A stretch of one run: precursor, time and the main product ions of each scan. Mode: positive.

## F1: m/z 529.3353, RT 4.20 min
strong (>30%): 529.3333
medium (5-30%): 89.0589 130.1025 139.0721 152.1172 199.1324 213.1543 225.0710 252.1515 267.1600 375.0459 418.0977 460.0346 471.1847 491.2767 493.1798 496.2148 527.2905

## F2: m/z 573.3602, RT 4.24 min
strong (>30%): 573.3604
medium (5-30%): 99.0822 169.0862 181.0833 186.0549 201.0641 258.2571 277.0739 311.0899 339.0166 424.9827 452.3421 492.0437 503.5087 506.5180 506.5459 543.0686 564.9381

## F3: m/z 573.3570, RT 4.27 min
strong (>30%): 573.3630
medium (5-30%): 181.0800 241.1666 245.1389 311.0395 313.0485 313.1602 355.1612 367.0206 371.1840 389.1047 391.1593 410.1133 456.0184 482.0412 515.4404 526.3372 570.6009

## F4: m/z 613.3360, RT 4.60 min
strong (>30%): 215.1285 613.3335
medium (5-30%): 177.1109 221.0086 227.1210 239.1228 243.1371 304.1918 304.9810 333.0108 416.1286 440.1802 447.4509 487.2199 519.2997 536.0065 541.1860 547.5566

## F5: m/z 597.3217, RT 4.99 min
strong (>30%): 597.3296
medium (5-30%): 133.0894 139.0730 158.9528 232.0731 323.0057 329.9861 371.2392 399.0652 409.2302 426.2010 437.1906 442.1819 516.0961 533.5042 575.0537 587.8196 595.3367

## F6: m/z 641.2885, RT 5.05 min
strong (>30%): 641.2927
medium (5-30%): 97.0997 129.0189 227.0609 227.1270 245.0783 263.0803 271.1003 428.2117 436.2641 437.2119 438.1833 453.1883 472.2006 538.9583 571.2133 632.3243 639.3694

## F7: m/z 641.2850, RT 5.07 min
strong (>30%): 641.2850
medium (5-30%): 105.0706 227.0641 227.1283 241.0758 241.9693 245.0721 263.0768 383.2158 388.0788 397.1476 415.1690 453.1771 454.1783 455.1862 472.1991 552.0376 580.0473

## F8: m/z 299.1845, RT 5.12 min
strong (>30%): 299.1829
medium (5-30%): 82.0718 99.0861 140.1339 183.1029 190.0876 205.0427 211.1360 222.1020 223.1056 254.1806 259.0835 263.2341 263.7281 271.1049 276.1054 280.2307 297.2660

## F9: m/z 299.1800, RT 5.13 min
strong (>30%): 299.1822
medium (5-30%): 95.0862 97.1048 107.0817 120.0789 139.0745 155.1024 211.9651 221.2391 231.0549 253.1285 264.2382 279.2451 280.1057 281.2256 286.0878 289.1418 297.1679

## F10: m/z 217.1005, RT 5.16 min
strong (>30%): 217.1041
medium (5-30%): 121.0057 142.0678 159.0028 165.0020 169.0186 169.9955 172.0261 177.0093 178.0730 181.1136 185.0809 193.9901 194.0987 198.9738 201.0772 205.0703

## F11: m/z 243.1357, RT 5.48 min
strong (>30%): 243.1377
medium (5-30%): 141.0928 182.0101 186.0856 186.9911 187.1124 191.1789 196.1476 209.9396 219.9296 220.0107 220.0322 225.2241

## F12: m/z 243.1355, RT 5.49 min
strong (>30%): 243.1343
medium (5-30%): 84.9600 95.0832 109.1019 122.0942 179.1807 183.0464 196.1229 201.1306 209.1619 233.0193
weak (<5%): 169.9798

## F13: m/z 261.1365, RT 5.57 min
strong (>30%): 83.0220 135.0029 182.0223 189.0967 205.1012 235.2429 236.9345 251.9491 254.9234

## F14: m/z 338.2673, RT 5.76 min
strong (>30%): 338.2662
medium (5-30%): 122.0505 161.0879 176.0099 183.0143 202.9938 207.0402 230.0273 255.0432 265.0934 299.1612 304.6801 305.0906 336.3148
weak (<5%): 181.0095 210.8846 295.1625

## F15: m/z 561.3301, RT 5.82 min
strong (>30%): 89.0626 189.0862 277.0027 307.2711 346.2221 420.2241 425.6737 445.1106 448.0439 478.1988 506.1006 528.6376 552.0415 558.3367 558.8654 559.3240
medium (5-30%): 205.0699 245.2129

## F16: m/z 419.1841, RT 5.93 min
strong (>30%): 419.1853
medium (5-30%): 105.0103 178.1227 263.1242 303.1707 364.3124 370.0771 383.0265
weak (<5%): 85.0303 87.0434 117.0883 147.0682 216.9146 337.1906 339.0017 349.1810 396.8897 399.3363

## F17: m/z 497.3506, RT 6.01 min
strong (>30%): 497.3452
medium (5-30%): 133.0854 151.0755 171.1395 184.0735 223.0934 265.8788 307.2801 330.0864 405.2700 442.0720 467.1690 481.6991 488.0440 494.3315 494.5619 495.3124 495.7949

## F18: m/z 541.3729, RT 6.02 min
strong (>30%): 541.3729
medium (5-30%): 101.0549 131.0084 276.1163 323.2554 326.9281 327.0837 367.1514 379.2335 476.1075 479.4340 485.1079 491.0190 494.8220 529.2567 538.3118 538.8350 539.3546

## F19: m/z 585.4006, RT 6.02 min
strong (>30%): 585.4007
medium (5-30%): 137.0955 191.0098 212.9064 221.0803 240.9249 295.1562 307.2716 370.1474 415.1850 485.6500 497.7363 573.5715 579.3832 582.3522 583.2957 583.3279 583.3624

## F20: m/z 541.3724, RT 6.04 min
strong (>30%): 541.3668
medium (5-30%): 144.0848 169.1227 225.0758 229.1677 239.0207 263.0752 321.2406 343.0493 419.9127 437.1433 451.2096 456.2021 496.0290 500.6698 516.2842 538.3143 539.3502

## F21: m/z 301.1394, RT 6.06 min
strong (>30%): 301.1428
medium (5-30%): 117.9975 131.0853 136.9170 166.1727 180.9823 211.1473 213.0093 232.9730 234.0842 239.8664 254.0749 256.0438 263.0288 277.0054 284.2558 286.9962 292.1761

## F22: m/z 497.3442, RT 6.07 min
strong (>30%): 497.3483
medium (5-30%): 97.1022 128.9632 277.0028 289.0210 315.1899 340.8865 403.0773 414.6772 433.1913 435.3356 455.2087 457.1839 473.1562 476.2103 494.3100
weak (<5%): 478.2055 483.1664

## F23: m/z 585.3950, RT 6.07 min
strong (>30%): 585.3969
medium (5-30%): 333.2814 338.2386 429.1908 433.1955 490.8598 534.0349 544.5084 557.1475 582.3568
weak (<5%): 263.9484 309.1743 309.9548 321.0800 368.4501 425.3059 489.0201 583.6024

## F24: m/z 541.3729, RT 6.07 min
strong (>30%): 541.3705
medium (5-30%): 149.0998 185.1264 307.2626 307.8946 313.2707 335.2195 347.2043 410.8670 419.0764 433.2048 442.6679 459.0085 461.2728 466.1355 477.9979 538.8318 539.3530

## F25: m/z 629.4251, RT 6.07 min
strong (>30%): 629.4271
medium (5-30%): 82.0735 187.1297 227.1248 244.0930 265.1473 326.1697 335.2944 364.1730 387.1692 417.6672 423.3053 484.0376 506.9764 575.3587 580.6438 595.1566 627.3995

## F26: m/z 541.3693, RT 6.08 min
strong (>30%): 541.3709
medium (5-30%): 397.7177 424.1966 440.2323 464.1490 501.7989 513.5955 538.3140 539.3513 539.3945
weak (<5%): 243.2875 401.2259 409.0099 427.2767 437.2773 493.5777 523.2808 538.8171

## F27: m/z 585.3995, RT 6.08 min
strong (>30%): 585.3961
medium (5-30%): 119.0268 133.0902 134.0912 177.0534 215.0153 259.1003 367.2587 422.2506 426.0990 482.2383 488.0678 493.1452 532.3553 539.5166 573.0607 582.3193 583.3544

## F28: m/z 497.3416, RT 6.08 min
strong (>30%): 497.3442
medium (5-30%): 104.1085 109.1007 133.0927 149.0611 184.0742 257.0818 277.0049 307.2584 376.1925 401.9253 438.9690 441.1760 445.2474 457.1490 474.2342 479.3436 495.5075

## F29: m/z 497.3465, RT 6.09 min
strong (>30%): 121.0998 131.0663 170.9917 184.0718 259.1728 283.1701 314.2803 363.7938 429.1108 436.1920 451.2019 486.2170 493.0728 494.3018 495.2840 495.8112
medium (5-30%): 184.0977 219.1721

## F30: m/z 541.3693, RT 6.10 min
strong (>30%): 541.3686
medium (5-30%): 136.9197 250.9913 288.9747 302.0688 410.1053 426.3114 437.2208 440.9670 468.2697 481.1877 486.1952 494.1989 500.3469 535.0754 538.2333 539.3311 539.3614

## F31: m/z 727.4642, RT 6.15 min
strong (>30%): 727.4665
medium (5-30%): 111.0830 169.1235 181.0008 199.0947 221.1490 288.1497 349.9423 357.2235 385.1684 453.9305 502.7510 511.7667 555.3200 604.3331 615.1282 621.4851 642.3595

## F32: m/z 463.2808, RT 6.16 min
strong (>30%): 463.2806
medium (5-30%): 107.0857 121.0677 147.1144 155.0698 217.1915 237.1617 271.0347 287.0012 295.2132 368.9284 389.7232 391.2120 409.1582 433.1850 456.2044 460.2605 460.7720

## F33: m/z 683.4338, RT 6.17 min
strong (>30%): 683.4301
medium (5-30%): 220.0373 221.1380 367.2043 461.2786 681.3962 681.9040
weak (<5%): 178.1142 221.0413 233.1060 249.0562 337.2347 419.2003 597.3037 628.5234 639.2838 669.3705 674.3431

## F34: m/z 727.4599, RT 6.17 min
strong (>30%): 727.4587
medium (5-30%): 236.9798 641.3519
weak (<5%): 86.0956 139.1098 167.1085 181.0891 216.1118 253.1519 291.2404 367.0481 432.2278 520.5561 564.8136 653.2369 682.9833 708.4576 725.4460

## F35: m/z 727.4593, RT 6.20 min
strong (>30%): 727.4564
weak (<5%): 135.0960 165.0907 205.1415 287.1528 375.2139 391.1860 463.2526 507.2780 604.9000 641.3080 641.3563 642.3589 694.8006 710.4284 724.4989 725.2006 725.4083

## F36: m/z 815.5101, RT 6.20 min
strong (>30%): 815.5140
weak (<5%): 105.0691 163.1208 171.0632 287.1378 435.2191 459.5504 463.1805 506.5547 520.8383 539.1712 561.0354 707.2848 731.4004 743.4230 753.4189 761.9371 811.9887

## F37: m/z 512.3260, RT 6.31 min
strong (>30%): 512.3287
medium (5-30%): 80.0565 85.1007 102.0671 133.0847 144.0839 166.0857 209.0497 221.1403 227.1308 239.1479 283.1810 366.2003 381.1283 447.4932 509.3313 509.3662 510.3356

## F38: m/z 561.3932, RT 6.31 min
strong (>30%): 133.0851 135.0072 155.0988 189.9622 211.0477 214.9910 316.9584 347.0975 349.2685 437.2412 440.1096 526.2263 539.3000 552.3693 557.8738 558.3511 559.3736 559.6779

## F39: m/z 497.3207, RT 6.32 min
strong (>30%): 495.3240 497.3174
medium (5-30%): 89.0597 135.0892 177.1136 228.9432 237.0690 243.0640 265.1610 327.1995 400.0453 425.0630 439.3357 449.1963 450.0167 478.0614 486.8617 494.3432

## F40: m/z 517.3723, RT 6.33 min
strong (>30%): 517.3740
medium (5-30%): 166.0956 177.1107 417.2437 417.7471 442.1209 473.1501 515.3140
weak (<5%): 156.0801 203.0475 235.0611 245.1486 258.8525 333.1857 405.0600 440.1878 447.3701 485.0287

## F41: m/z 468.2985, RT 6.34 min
strong (>30%): 468.3012
medium (5-30%): 150.1370 181.0773 279.2664 283.1741 461.9499 465.2843
weak (<5%): 98.1052 113.1332 144.0774 165.1250 316.1409 359.1390 367.1970 374.8491 448.0581 451.3493 455.3337

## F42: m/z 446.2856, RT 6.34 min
strong (>30%): 446.2845
medium (5-30%): 133.0927 155.0978 166.0921 177.1135 185.1354 191.1039 268.9600 282.0987 387.7146 419.2661 443.2774 443.3281 444.3488
weak (<5%): 144.0768 251.0895 358.9774 427.3268

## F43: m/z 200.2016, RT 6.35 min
strong (>30%): 200.2038
medium (5-30%): 83.0833 84.0813 121.1017 188.1240

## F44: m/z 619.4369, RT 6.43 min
strong (>30%): 619.4378
medium (5-30%): 245.9348 287.9452 289.9442 331.9505 455.9843 475.9929 477.9894 540.0048 558.0193
weak (<5%): 212.9146 243.9379 246.9238 269.9351 285.9521 351.9603 413.9760 415.9706

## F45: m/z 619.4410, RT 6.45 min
strong (>30%): 619.4392
medium (5-30%): 245.9370 269.9353 393.9648 413.9801 455.9855 477.9911 540.0070 558.0175
weak (<5%): 246.9178 247.9304 285.9499 287.9437 288.9345 289.9437 331.9528 333.9537 349.9635

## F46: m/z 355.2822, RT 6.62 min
strong (>30%): 355.2802
medium (5-30%): 331.3049
weak (<5%): 90.9807 147.0862 168.0956 196.9930 228.8581 263.1274 277.9756 295.9878 313.2844 316.2128 319.0617 320.1694 332.3029 337.1787 339.1975 353.3081

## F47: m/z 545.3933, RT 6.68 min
strong (>30%): 545.4010
medium (5-30%): 83.0859 140.9850 169.1936 173.0781 176.0178 215.1819 225.0486 226.9297 229.0653 246.1507 260.9998 275.1891 337.2870 460.8519 486.3116 531.3641 543.3781

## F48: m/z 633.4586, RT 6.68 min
strong (>30%): 177.1179 205.0121 268.2057 283.0036 301.2095 305.1546 316.3019 365.2760 389.0799 396.3730 460.2843 481.3040 615.6606 622.2872 630.4198 631.3785 631.4149 631.8978

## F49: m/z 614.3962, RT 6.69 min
strong (>30%): 133.0877 611.3671 614.3948
medium (5-30%): 85.1015 89.0524 113.1313 221.1499 307.2673 309.1879 315.2849 316.2891 345.2537 371.2315 489.9670 526.7245 597.4506 611.9160 612.7041

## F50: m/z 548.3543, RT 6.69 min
strong (>30%): 545.3999 546.4071 548.3587
medium (5-30%): 89.0612 99.1195 133.0857 177.0392 194.0228 221.1387 329.1947 348.7905 352.0200 377.1767 378.2237 474.6786 487.3633 527.3286 545.8524

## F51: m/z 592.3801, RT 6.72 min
strong (>30%): 589.4210 590.4282 592.3846
medium (5-30%): 119.0852 133.0835 159.0983 175.0915 177.1121 221.1296 230.0576 377.3237 409.3506 412.3804 413.1585 413.3765 505.8312 535.0641 590.3618

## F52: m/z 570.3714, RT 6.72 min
strong (>30%): 553.4183 570.3638
medium (5-30%): 84.0901 85.1013 89.0568 103.0381 133.0847 155.0938 177.1115 225.1003 257.1877 283.1773 302.2702 319.2444 371.2260 424.9641 524.9977 568.3380

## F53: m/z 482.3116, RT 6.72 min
strong (>30%): 283.1797 465.3810 482.3129
medium (5-30%): 89.0542 99.0776 133.0834 177.1119 211.1539 284.1572 294.9546 330.2334 349.1943 387.2421 399.0938 451.2516 467.3890 479.2959 480.3174

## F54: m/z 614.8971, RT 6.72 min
strong (>30%): 177.1139 597.4607 612.4245 614.8911
medium (5-30%): 89.0610 113.1301 155.1042 166.0956 245.9459 308.2632 397.2775 467.2563 521.2981 542.0298 548.3306 592.6335 603.9133 612.3337

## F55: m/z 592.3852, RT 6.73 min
strong (>30%): 589.4266 590.4292 592.3799
medium (5-30%): 133.0810 177.1098 215.1489 411.3723 442.1255 483.0953 590.3929
weak (<5%): 85.0657 107.0796 119.0848 206.0242 229.0717 376.1602 413.3673 589.9161

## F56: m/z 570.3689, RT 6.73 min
strong (>30%): 570.3661
medium (5-30%): 85.1002 87.0465 89.0608 133.0807 169.0194 177.1181 222.0666 282.0916 353.7690 431.0051 465.3495 502.7714 503.3037 553.4373 554.4360 567.3579 567.8944

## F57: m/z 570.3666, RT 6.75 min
strong (>30%): 570.3672
medium (5-30%): 89.0622 99.1176 133.0885 177.1141 335.1941 377.1948 553.4041 567.3559 567.8553 567.8824 568.3765
weak (<5%): 162.8576 218.9997 227.0970 366.7031 367.7618 415.2634

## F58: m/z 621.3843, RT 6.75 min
strong (>30%): 619.4399
medium (5-30%): 245.9341 246.9205 269.9377 287.9439 290.9239 331.9535 351.9590 393.9708 413.9784 415.9757 455.9862 475.9921 477.9919 540.0101 558.0195
weak (<5%): 267.9392 289.9453

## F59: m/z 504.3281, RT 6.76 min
strong (>30%): 501.3748 504.3277
medium (5-30%): 117.0925 118.0814 155.0972 191.1196 203.1410 206.1355 217.1238 312.1659 374.7697 443.3624 479.3175 492.1063 501.3002 502.3790
weak (<5%): 169.1978 502.7814

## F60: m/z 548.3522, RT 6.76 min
strong (>30%): 545.3976 548.3508
medium (5-30%): 89.0571 107.0680 133.0798 168.1018 177.1104 186.9808 212.1460 242.9212 271.9876 402.0654 484.9992 491.3160 499.1647 530.6191 546.3969 546.4456

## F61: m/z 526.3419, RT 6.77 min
strong (>30%): 526.3397
medium (5-30%): 89.0602 133.0845 175.0974 177.1074 509.4029 523.3242 523.8151
weak (<5%): 85.0999 235.1691 326.6905 366.8856 506.5586 509.9690 515.3489 523.8602 524.5711 524.6588

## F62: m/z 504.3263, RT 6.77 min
strong (>30%): 501.3841 504.3279
medium (5-30%): 85.1032 177.1126 184.0667 221.1323 332.7068 345.2476 359.2298 426.6939 486.3094 501.3131 501.8300 502.3154 502.3504
weak (<5%): 89.0577 99.0819 224.9564

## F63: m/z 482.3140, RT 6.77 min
strong (>30%): 482.3149
medium (5-30%): 125.0947 155.0907 157.0912 177.1155 181.0357 209.1002 243.1520 261.1279 283.1808 336.1592 348.2338 414.2473 423.3274 446.1316 465.3745 471.3140 479.2975

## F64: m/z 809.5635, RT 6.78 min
strong (>30%): 809.5602
medium (5-30%): 215.1372 573.2302 733.7309
weak (<5%): 142.9353 177.1637 201.0082 211.0917 270.9240 384.8723 411.2403 484.3734 519.2754 605.3161 637.4278 773.2360 806.0662 807.3219

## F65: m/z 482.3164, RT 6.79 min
strong (>30%): 482.3141
medium (5-30%): 89.0586 177.1129 190.9671 261.2195 283.1729 439.3319 465.3704
weak (<5%): 80.0593 85.1011 117.0919 127.1505 207.0548 265.0958 298.9744 299.0673 479.2527 479.3428

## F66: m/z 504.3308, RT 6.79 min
strong (>30%): 501.3735 502.3763 504.3248
medium (5-30%): 124.9965 144.0787 163.0126 177.1156 183.2119 195.0938 261.1291 319.1869 323.1063 395.1801 437.1970 456.9628 490.8676 501.3130 502.3245

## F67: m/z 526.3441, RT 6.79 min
strong (>30%): 526.3397
medium (5-30%): 85.1007 89.0580 133.0916 142.1728 155.0968 166.0906 173.1220 191.1765 225.1481 227.0977 239.1544 257.2577 302.7276 417.2343 509.4097 510.4378 523.8201

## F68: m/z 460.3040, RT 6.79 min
strong (>30%): 457.3576 460.3034
medium (5-30%): 89.0596 133.0809 168.9860 172.9436 175.1004 177.1160 222.1427 223.0582 237.1241 270.3155 289.1602 429.0904 457.2902 457.7829 458.2901 458.3521

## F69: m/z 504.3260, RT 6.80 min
strong (>30%): 504.3264
medium (5-30%): 257.1980 315.2869 363.7124 501.3801 502.3774
weak (<5%): 85.1087 89.0552 113.1311 125.0522 210.1156 344.6520 347.0035 376.0086 486.2871 501.3238 501.7622 501.8160

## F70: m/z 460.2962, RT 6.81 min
strong (>30%): 133.0866 225.0437 299.0569 457.3461 458.3405
medium (5-30%): 89.0607 223.0641 227.0990 299.0923 300.0574 322.2180 348.2202 348.6857 368.1539 377.2037 414.2405 429.0935 437.1893

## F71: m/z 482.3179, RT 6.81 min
strong (>30%): 482.3147
medium (5-30%): 89.0586 133.0847 465.3752
weak (<5%): 97.0772 147.1037 155.0972 177.1104 226.0646 252.1395 283.1825 284.1704 298.0839 471.3306 479.2466 479.3037 479.3392 480.3853

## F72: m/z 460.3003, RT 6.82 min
strong (>30%): 460.2998
medium (5-30%): 82.9878 107.0760 209.0567 225.0389 271.2682 275.2726 279.2142 284.0374 299.0493 354.0853 371.0958 388.2476 442.1241 443.3121 457.3020 457.3433 458.3667

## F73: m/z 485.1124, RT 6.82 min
strong (>30%): 482.3158 482.8131 485.1145
medium (5-30%): 95.0862 99.1111 133.0849 300.0783 367.2888 420.9977 426.9945 444.1045 461.1867 465.3721 467.3816 475.4381 477.2465 483.3197 483.3854

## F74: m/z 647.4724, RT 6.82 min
strong (>30%): 643.9167 647.4681
medium (5-30%): 80.0555 89.0609 110.0203 133.9725 363.9912 591.3435 607.8590 643.4138 644.4232 644.9209
weak (<5%): 99.0935 177.1056 614.4063 644.0096 645.4008 645.8718
